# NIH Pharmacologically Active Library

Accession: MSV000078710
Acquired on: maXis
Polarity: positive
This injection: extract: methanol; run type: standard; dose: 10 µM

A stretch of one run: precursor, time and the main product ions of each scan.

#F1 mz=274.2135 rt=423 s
+++ [25-100%]: 244.171; 258.185; 259.194; 274.217. ++ [5-25%]: 134.091; 148.851; 154.890; 157.100; 171.120; 175.849; 181.913; 181.961; 184.106; 184.150; 186.119; 186.894; 202.122; 203.840; 216.134; 222.899; 233.895; 242.156; 243.073; 243.160; 245.179; 258.228; 259.117; 260.196.

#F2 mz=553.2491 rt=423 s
+++ [25-100%]: 67.068; 120.086; 184.891; 186.144; 198.073; 215.044; 219.091; 236.178; 241.914; 258.186; 269.857; 273.910; 289.182; 317.721; 370.207; 370.678; 375.152; 382.267; 403.182; 419.188; 420.185; 465.366; 473.313; 479.268; 515.451; 531.407; 550.324; 551.291.

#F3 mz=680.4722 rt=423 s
+++ [25-100%]: 383.141; 439.202; 440.207; 495.265; 496.269; 551.331; 552.330; 607.392; 608.396; 677.445; 678.436. ++ [5-25%]: 137.090; 145.051; 184.886; 327.080; 330.137; 332.880; 363.167; 384.140; 399.299; 401.892; 408.672; 440.266; 441.214; 448.325; 495.074; 511.316; 663.447.

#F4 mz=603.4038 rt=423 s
+++ [25-100%]: 603.408. ++ [5-25%]: 102.093; 145.097; 169.942; 240.961; 250.174; 259.839; 262.873; 286.106; 301.155; 317.048; 369.974; 387.253; 411.416; 432.665; 443.772; 450.206; 457.270; 463.175; 465.207; 471.228; 490.364; 501.133; 554.042; 557.411; 558.422; 582.234; 601.461.

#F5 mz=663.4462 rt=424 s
+++ [25-100%]: 327.079; 383.141; 439.202; 440.207; 495.265; 496.266; 551.328. ++ [5-25%]: 251.048; 307.110; 328.081; 363.174; 368.795; 382.742; 384.143; 385.157; 403.282; 422.491; 441.208; 497.279; 552.332; 553.332; 607.391; 608.393. + [0-5%]: 228.199; 269.759; 279.840; 287.822; 383.200.

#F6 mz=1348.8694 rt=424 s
+++ [25-100%]: 685.435; 686.440. ++ [5-25%]: 687.448. + [0-5%]: 688.431.

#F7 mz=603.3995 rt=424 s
+++ [25-100%]: 194.188; 222.955; 325.205; 424.432; 441.235; 487.390; 505.464; 543.960; 603.395. ++ [5-25%]: 123.073; 141.949; 163.146; 260.825; 263.267; 264.159; 271.245; 307.206; 337.139; 351.266; 450.219; 456.334; 485.427; 496.665; 537.826; 543.375; 557.397; 579.917; 601.437.

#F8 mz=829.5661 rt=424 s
+++ [25-100%]: 687.449; 688.427; 717.455; 727.511; 755.503; 756.498; 757.499. ++ [5-25%]: 136.011; 243.146; 244.138; 245.150; 264.933; 302.141; 375.148; 376.165; 477.262; 507.399; 552.329; 617.900; 638.371; 660.388; 685.453; 715.413; 716.437; 719.460; 721.068; 726.503; 758.512.

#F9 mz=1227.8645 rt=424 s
+++ [25-100%]: 565.429; 566.423; 685.440. ++ [5-25%]: 187.943; 259.945; 365.025; 377.175; 414.802; 421.240; 437.372; 440.299; 536.240; 537.393; 546.767; 557.820; 567.422; 578.188; 612.302; 686.438; 687.444; 689.070; 717.918; 721.047; 812.529; 909.623; 933.726; 982.410; 1132.820.

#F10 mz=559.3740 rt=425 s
+++ [25-100%]: 559.377. ++ [5-25%]: 95.089; 146.951; 184.875; 200.865; 216.105; 261.156; 308.812; 314.208; 326.243; 330.893; 335.999; 345.167; 355.235; 395.985; 399.009; 403.814; 419.265; 425.318; 428.341; 446.283; 452.350; 461.317; 475.203; 501.302; 515.343; 557.383; 557.439.

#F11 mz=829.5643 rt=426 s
+++ [25-100%]: 115.109; 133.990; 203.065; 214.068; 233.916; 284.824; 286.924; 379.226; 456.797; 493.268; 503.774; 549.269; 565.439; 685.430; 686.427; 686.441; 711.427; 715.435; 717.471; 718.382; 726.479; 755.475; 755.492; 755.510; 756.499; 757.493; 773.501; 829.569.

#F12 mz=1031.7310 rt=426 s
+++ [25-100%]: 369.294. ++ [5-25%]: 172.118; 218.920; 230.858; 296.151; 312.686; 337.153; 349.172; 351.322; 364.147; 365.188; 365.268; 366.146; 366.292; 370.303; 370.349; 370.958; 371.326; 475.185; 537.402; 538.403; 551.319; 607.397; 635.648; 685.447; 687.453; 708.250; 845.050.

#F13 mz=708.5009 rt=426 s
+++ [25-100%]: 67.054; 134.998; 209.091; 303.866; 308.781; 355.756; 383.129; 395.221; 427.859; 439.201; 440.221; 441.218; 480.899; 482.655; 495.264; 495.426; 496.259; 496.286; 551.342; 552.329; 553.311; 558.558; 563.102; 607.384; 607.401; 608.368; 663.454; 666.452.

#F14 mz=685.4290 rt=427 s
+++ [25-100%]: 685.435. + [0-5%]: 228.093; 301.210; 323.913; 353.968; 371.291; 375.298; 383.275; 416.283; 440.217; 463.414; 496.264; 497.291; 524.437; 552.334; 591.341; 597.781; 610.043; 612.403; 618.993; 632.916; 650.933; 662.583; 665.460; 666.462; 669.286; 674.744; 683.656.

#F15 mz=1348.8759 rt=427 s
+++ [25-100%]: 685.433; 686.438. ++ [5-25%]: 687.440; 688.444.

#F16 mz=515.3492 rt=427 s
+++ [25-100%]: 515.352. ++ [5-25%]: 104.996; 131.038; 131.089; 133.030; 143.020; 147.055; 217.030; 220.924; 226.943; 234.163; 235.102; 247.183; 267.095; 309.117; 343.166; 351.243; 386.160; 390.683; 398.102; 401.146; 411.202; 458.760; 470.372; 486.185; 508.785; 511.135; 513.333.

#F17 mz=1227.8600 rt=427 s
+++ [25-100%]: 565.426; 685.422. ++ [5-25%]: 111.041; 158.958; 233.916; 291.857; 409.404; 432.846; 469.126; 512.567; 563.493; 564.358; 565.492; 566.299; 566.426; 567.431; 568.432; 569.310; 569.790; 663.270; 666.740; 686.424; 686.730; 687.450; 716.606; 923.644; 1096.991; 1158.685.

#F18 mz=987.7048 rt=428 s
+++ [25-100%]: 325.266; 685.432; 686.434. ++ [5-25%]: 128.948; 135.051; 148.863; 279.285; 322.157; 324.182; 324.236; 325.315; 326.120; 326.268; 330.151; 358.245; 397.812; 425.158; 495.303; 527.527; 545.487; 569.695; 645.359; 649.847; 675.495; 680.184; 687.095; 687.455; 704.435.

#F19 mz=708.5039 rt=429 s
+++ [25-100%]: 327.062; 383.139; 399.195; 439.196; 468.668; 495.262; 496.266; 541.426; 551.324; 552.320; 607.388; 640.674; 652.314; 663.443. ++ [5-25%]: 158.960; 179.096; 271.156; 298.803; 365.217; 399.226; 440.206; 476.156; 478.809; 605.341; 664.232; 687.457; 705.559; 706.446.

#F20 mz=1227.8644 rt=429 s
+++ [25-100%]: 565.425; 566.424. ++ [5-25%]: 133.984; 208.906; 209.108; 248.219; 306.898; 333.017; 336.882; 364.419; 433.185; 483.852; 505.225; 514.826; 521.690; 553.501; 565.367; 567.407; 568.511; 569.473; 684.883; 685.431; 686.061; 686.441; 687.428; 742.846; 912.707; 1157.688.

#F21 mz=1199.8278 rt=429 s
+++ [25-100%]: 537.393; 538.398. ++ [5-25%]: 132.984; 224.977; 226.955; 251.163; 301.116; 369.218; 399.200; 401.217; 441.263; 467.264; 471.235; 495.247; 512.958; 535.353; 539.389; 540.347; 540.393; 542.487; 561.967; 641.410; 685.284; 685.427; 686.438; 687.446; 805.687; 1006.135.

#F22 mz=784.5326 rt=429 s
+++ [25-100%]: 122.098. ++ [5-25%]: 73.102; 107.069; 122.136; 123.090; 124.087; 259.155; 299.261; 324.956; 331.830; 345.170; 377.197; 399.203; 409.193; 415.746; 439.191; 481.225; 487.383; 495.298; 553.333; 607.380; 685.429; 686.432; 747.410; 781.332; 781.514; 782.362; 782.482.

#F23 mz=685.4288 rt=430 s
+++ [25-100%]: 685.432. + [0-5%]: 116.065; 215.061; 217.083; 255.239; 327.094; 333.020; 335.852; 384.140; 401.181; 409.085; 440.202; 441.204; 441.651; 468.465; 494.935; 496.273; 497.273; 505.100; 552.321; 580.878; 626.745; 648.821; 651.953; 664.622; 665.445; 669.408; 669.552.

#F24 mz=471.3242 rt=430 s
+++ [25-100%]: 471.323. ++ [5-25%]: 107.090; 135.113; 164.077; 173.119; 177.067; 189.082; 207.035; 244.069; 269.229; 282.163; 290.240; 291.894; 294.873; 345.680; 352.130; 353.678; 354.262; 370.121; 387.314; 397.311; 407.488; 416.399; 421.242; 430.240; 455.189; 469.198; 469.349.

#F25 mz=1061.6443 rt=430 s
+++ [25-100%]: 399.207; 400.213; 401.208. ++ [5-25%]: 128.953; 129.050; 161.017; 169.988; 224.276; 236.140; 237.160; 336.184; 337.726; 372.230; 376.795; 396.315; 398.061; 398.180; 398.236; 399.130; 402.206; 449.913; 538.392; 561.122; 610.297; 621.653; 685.426; 686.432; 728.626.

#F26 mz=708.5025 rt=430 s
+++ [25-100%]: 51.032; 99.079; 193.005; 228.905; 331.207; 376.308; 384.136; 385.145; 390.761; 405.478; 439.212; 440.206; 441.204; 452.916; 495.263; 496.266; 532.313; 551.320; 603.418; 607.387; 608.391; 617.403; 664.469; 688.497; 705.466; 706.480. ++ [5-25%]: 317.674; 497.295.

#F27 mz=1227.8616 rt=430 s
+++ [25-100%]: 565.422; 566.428; 567.423; 685.436; 686.434. ++ [5-25%]: 209.021; 219.102; 256.770; 257.089; 295.089; 328.824; 451.244; 505.055; 526.703; 543.823; 546.193; 564.607; 564.766; 569.475; 570.387; 571.234; 612.251; 624.714; 686.499; 687.432; 705.078; 886.892; 1157.706.

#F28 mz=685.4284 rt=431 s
+++ [25-100%]: 685.434. + [0-5%]: 125.064; 133.088; 202.980; 287.151; 312.369; 329.081; 384.146; 403.161; 440.207; 441.211; 495.680; 496.258; 497.270; 506.224; 553.336; 594.176; 621.546; 638.939; 652.280; 659.252; 662.655; 675.841; 677.208; 679.118; 682.935; 683.368; 683.454.

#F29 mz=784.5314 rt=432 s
+++ [25-100%]: 122.098; 124.087. ++ [5-25%]: 107.082; 123.091; 183.093; 248.072; 259.127; 302.697; 346.799; 383.147; 422.155; 423.248; 439.205; 440.196; 455.797; 495.260; 496.252; 550.641; 551.324; 567.090; 607.415; 646.270; 686.400; 686.448; 740.214; 781.512; 781.690; 782.052.

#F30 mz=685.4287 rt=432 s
+++ [25-100%]: 685.436. + [0-5%]: 247.969; 323.062; 384.151; 440.211; 441.214; 478.802; 496.275; 497.270; 500.046; 553.322; 554.323; 555.997; 610.401; 624.935; 635.533; 683.049; 683.455.
